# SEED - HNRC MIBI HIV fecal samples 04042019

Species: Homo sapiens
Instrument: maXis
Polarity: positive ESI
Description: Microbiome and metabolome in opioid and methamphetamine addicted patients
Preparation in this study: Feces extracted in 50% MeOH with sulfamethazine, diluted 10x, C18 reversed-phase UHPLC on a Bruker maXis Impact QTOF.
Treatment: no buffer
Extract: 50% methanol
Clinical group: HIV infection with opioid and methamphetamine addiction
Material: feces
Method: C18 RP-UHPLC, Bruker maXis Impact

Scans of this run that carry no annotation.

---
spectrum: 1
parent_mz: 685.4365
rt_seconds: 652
ms2:
- [685.436, 999]

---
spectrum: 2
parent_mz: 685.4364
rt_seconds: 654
ms2:
- [685.436, 999]

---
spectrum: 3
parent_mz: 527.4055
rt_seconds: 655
ms2:
- [161.053, 814]
- [162.056, 73]
- [175.068, 487]
- [176.071, 25]
- [189.085, 104]
- [397.303, 43]
- [411.323, 73]
- [412.325, 50]
- [527.404, 999]

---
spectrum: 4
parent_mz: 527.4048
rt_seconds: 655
ms2:
- [161.053, 999]
- [162.057, 77]
- [175.069, 191]
- [411.319, 89]
- [412.327, 39]
- [527.404, 984]

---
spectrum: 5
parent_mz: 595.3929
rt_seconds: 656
ms2:
- [161.053, 444]
- [175.069, 48]
- [411.317, 55]
- [527.404, 999]
- [528.406, 371]
- [529.415, 62]

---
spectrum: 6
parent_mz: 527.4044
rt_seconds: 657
ms2:
- [161.053, 999]
- [162.056, 81]
- [411.320, 94]
- [412.322, 31]
- [527.404, 766]

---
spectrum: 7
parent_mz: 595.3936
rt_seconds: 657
ms2:
- [161.053, 550]
- [411.321, 42]
- [527.404, 999]
- [528.406, 399]
- [529.413, 57]

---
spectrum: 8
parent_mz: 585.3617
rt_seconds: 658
ms2:
- [161.053, 376]
- [411.316, 36]
- [527.405, 999]
- [528.407, 319]
- [529.407, 65]

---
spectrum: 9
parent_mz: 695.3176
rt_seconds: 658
ms2:
- [161.053, 425]
- [353.260, 38]
- [527.405, 999]
- [528.409, 350]
- [529.412, 59]
- [627.328, 34]
- [693.566, 578]

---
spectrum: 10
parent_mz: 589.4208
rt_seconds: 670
ms2:
- [195.037, 999]
- [196.040, 73]
- [216.923, 74]
- [586.525, 35]
- [587.550, 247]
- [589.419, 392]

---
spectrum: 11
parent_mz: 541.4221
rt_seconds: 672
ms2:
- [161.052, 31]
- [175.069, 999]
- [176.073, 78]
- [411.321, 94]
- [541.420, 820]

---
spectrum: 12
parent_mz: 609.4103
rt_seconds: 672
ms2:
- [161.055, 40]
- [175.069, 416]
- [176.074, 37]
- [411.324, 37]
- [541.420, 999]
- [542.425, 280]
- [543.422, 54]

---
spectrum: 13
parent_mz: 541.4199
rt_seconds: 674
ms2:
- [161.053, 458]
- [162.055, 42]
- [175.068, 979]
- [176.072, 63]
- [411.319, 72]
- [425.335, 51]
- [541.419, 999]

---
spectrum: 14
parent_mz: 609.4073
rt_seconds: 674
ms2:
- [161.054, 250]
- [175.068, 285]
- [425.332, 33]
- [541.420, 999]
- [542.426, 385]
- [543.428, 59]

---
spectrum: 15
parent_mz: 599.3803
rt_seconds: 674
ms2:
- [90.975, 31]
- [161.053, 230]
- [175.069, 176]
- [226.950, 65]
- [541.419, 999]
- [542.425, 381]
- [543.424, 99]

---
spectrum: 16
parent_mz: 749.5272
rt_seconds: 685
ms2:
- [329.240, 60]
- [419.254, 103]
- [420.254, 35]
- [681.542, 36]
- [683.499, 41]
- [703.525, 999]
- [704.526, 589]
- [705.532, 149]
- [745.851, 36]
- [746.500, 30]
- [746.760, 47]

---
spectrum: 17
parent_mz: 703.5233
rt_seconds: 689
ms2:
- [158.963, 60]
- [226.949, 86]
- [329.246, 55]
- [419.254, 373]
- [420.250, 51]
- [700.449, 42]
- [703.526, 999]

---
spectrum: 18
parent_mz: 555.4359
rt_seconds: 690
ms2:
- [158.962, 75]
- [161.053, 124]
- [175.070, 123]
- [189.085, 811]
- [190.089, 83]
- [216.919, 68]
- [225.044, 31]
- [226.949, 49]
- [411.318, 95]
- [412.320, 46]
- [485.367, 29]
- [555.438, 999]

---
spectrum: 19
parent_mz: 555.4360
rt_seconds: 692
ms2:
- [161.053, 197]
- [175.068, 505]
- [176.073, 71]
- [189.084, 536]
- [190.089, 57]
- [216.920, 30]
- [226.946, 23]
- [411.320, 48]
- [425.339, 49]
- [439.342, 24]
- [555.436, 999]

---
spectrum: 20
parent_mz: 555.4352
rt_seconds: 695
ms2:
- [161.053, 999]
- [162.057, 65]
- [439.352, 107]
- [555.435, 791]

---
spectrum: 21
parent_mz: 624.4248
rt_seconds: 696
ms2:
- [161.053, 285]
- [439.346, 31]
- [455.987, 37]
- [475.992, 39]
- [477.984, 57]
- [540.004, 106]
- [555.436, 678]
- [556.439, 194]
- [622.029, 999]

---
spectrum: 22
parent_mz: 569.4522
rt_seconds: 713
ms2:
- [90.973, 74]
- [128.952, 32]
- [132.983, 32]
- [158.961, 106]
- [161.057, 41]
- [175.068, 889]
- [176.074, 116]
- [188.870, 32]
- [189.084, 268]
- [226.949, 242]
- [439.349, 70]
- [569.452, 999]

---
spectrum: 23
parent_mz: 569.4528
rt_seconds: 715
ms2:
- [90.975, 59]
- [140.066, 37]
- [158.963, 137]
- [161.053, 86]
- [175.069, 879]
- [176.072, 95]
- [226.950, 188]
- [439.352, 106]
- [440.362, 64]
- [567.288, 46]
- [569.452, 999]
